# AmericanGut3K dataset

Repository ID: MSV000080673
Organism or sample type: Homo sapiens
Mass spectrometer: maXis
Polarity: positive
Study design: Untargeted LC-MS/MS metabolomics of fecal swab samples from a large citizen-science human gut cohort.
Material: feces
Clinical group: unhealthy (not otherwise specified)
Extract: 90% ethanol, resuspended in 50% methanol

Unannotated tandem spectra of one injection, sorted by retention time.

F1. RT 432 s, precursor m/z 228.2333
strong (>30%): 228.2334
medium (5-30%): 95.0861 110.0701 111.1166 145.9309 203.9729
weak (<5%): 109.0995

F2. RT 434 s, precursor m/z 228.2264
strong (>30%): 228.2333
medium (5-30%): 227.1981

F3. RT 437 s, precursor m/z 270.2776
strong (>30%): 228.2362 270.2810
medium (5-30%): 116.9030 142.1646 248.7359

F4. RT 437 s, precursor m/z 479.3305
strong (>30%): 479.3327
medium (5-30%): 131.0462 134.0863 166.0827 173.1286 177.1169 239.1457 255.2235 265.2699 283.2592

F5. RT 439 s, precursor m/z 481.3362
strong (>30%): 283.2640
medium (5-30%): 89.0601 102.0765 133.0851 177.1113 284.2673
weak (<5%): 199.1206 257.2471 283.0381 283.2212

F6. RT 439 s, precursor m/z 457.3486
strong (>30%): 457.3512
medium (5-30%): 111.1147 115.0417 118.1274 133.0835 244.0241 256.2646 283.2635 284.2683 455.2923

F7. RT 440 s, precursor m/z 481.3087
strong (>30%): 283.2633 481.3065
medium (5-30%): 89.0601 133.0852 284.2676
weak (<5%): 171.1379 177.1129 199.1249 221.1355 239.2362

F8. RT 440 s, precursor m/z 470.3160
strong (>30%): 283.2642
medium (5-30%): 111.0826 219.2133 239.2352 284.2678 333.1906 377.2183 397.2601 421.8903 470.3167

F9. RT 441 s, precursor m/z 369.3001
strong (>30%): 369.2961
medium (5-30%): 95.0885 103.0840 189.1259 215.0694 233.2193 261.2363
weak (<5%): 121.1045 149.1377 280.6885

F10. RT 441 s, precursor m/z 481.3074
strong (>30%): 283.2652 481.3073
medium (5-30%): 284.2687
weak (<5%): 89.0604 133.0874 177.1112 239.2386 377.2196 470.3381 479.3369

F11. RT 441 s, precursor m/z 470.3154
strong (>30%): 283.2655
medium (5-30%): 179.1156 187.2367 188.1057 210.1198 213.0178 239.2367 265.1554 284.2664 468.3752

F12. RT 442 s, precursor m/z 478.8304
strong (>30%): 283.2668
medium (5-30%): 81.0320 89.0603 98.9828 239.2352 257.2319 284.2695 294.2145 390.2453 477.2863

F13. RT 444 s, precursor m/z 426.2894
strong (>30%): 81.0728 85.0275 133.0885 200.0371 221.1357 234.1736 241.2690 267.1235 283.2688 284.2694

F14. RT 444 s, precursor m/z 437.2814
strong (>30%): 98.9830 437.2846
medium (5-30%): 89.0584 109.0971 177.1098 283.2673 284.2658 285.2663 296.1862 377.2630

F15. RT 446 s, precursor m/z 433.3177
strong (>30%): 98.9859 255.2306
medium (5-30%): 133.1023 137.1299 173.0030 256.2525 257.2354 283.2617 356.2846 386.3419

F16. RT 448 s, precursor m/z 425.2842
strong (>30%): 425.2870
weak (<5%): 133.0890 184.1752 194.8532 195.0441 322.3078 364.1706 366.3440 367.2720 402.7498

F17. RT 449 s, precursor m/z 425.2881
strong (>30%): 425.2901
weak (<5%): 118.0758 143.0707 316.0565 346.0008 364.3198 405.2057 406.3238 414.5078 415.8690

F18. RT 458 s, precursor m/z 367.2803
strong (>30%): 367.2843
medium (5-30%): 81.0688 125.1315 161.1378 165.1634 306.2543 321.1453 326.8251 365.1368 365.2882

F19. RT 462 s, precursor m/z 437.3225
strong (>30%): 98.9842 437.3263
medium (5-30%): 80.9724 90.0636 233.1597 251.1925 267.1626 318.6825 370.3253
weak (<5%): 244.1853

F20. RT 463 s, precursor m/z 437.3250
strong (>30%): 98.9843 437.3237
weak (<5%): 93.0684 116.9945 151.1503 285.2745 393.1381 413.8203 414.7458 435.2952

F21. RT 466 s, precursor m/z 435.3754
strong (>30%): 98.9842
medium (5-30%): 100.9928 172.1350 179.0126 181.9848 182.0003 200.0041 266.0968 337.9133 433.0078

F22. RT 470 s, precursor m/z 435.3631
strong (>30%): 98.9830
medium (5-30%): 85.1031 104.0502 179.0038 181.9827 246.1290 249.2189 267.0510 410.2888 433.2935

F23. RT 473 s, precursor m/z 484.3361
strong (>30%): 311.2949
medium (5-30%): 85.1043 231.1614 311.9380 312.2774 312.3051 313.2144 313.3028 421.3174 481.2590

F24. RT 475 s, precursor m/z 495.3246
strong (>30%): 311.2974 495.3241
medium (5-30%): 89.0613 111.0769 133.0856 177.1217 311.2095 311.2611 312.2969 433.3350

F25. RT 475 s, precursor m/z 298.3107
strong (>30%): 256.2649 298.3127
medium (5-30%): 257.2716 296.2923
weak (<5%): 84.0821 95.0886 195.1072 259.2853 280.3082 293.7958

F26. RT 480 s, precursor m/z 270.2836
strong (>30%): 270.2810
medium (5-30%): 153.1295 156.0056 252.7866 268.2621

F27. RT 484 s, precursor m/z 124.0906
strong (>30%): 124.0894
medium (5-30%): 89.0658

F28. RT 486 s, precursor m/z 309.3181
strong (>30%): 309.3178
medium (5-30%): 123.1170 130.0875 168.8650 170.0788 218.8962 269.2342 272.8970 293.2284 296.1652

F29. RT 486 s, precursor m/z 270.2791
strong (>30%): 270.2812
medium (5-30%): 97.1021 98.0956 119.0890 251.2373
weak (<5%): 83.0889 95.0838 214.8790 252.2770

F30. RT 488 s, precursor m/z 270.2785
strong (>30%): 270.2811
medium (5-30%): 84.0841 225.1672
weak (<5%): 97.1016 147.1077 252.2760
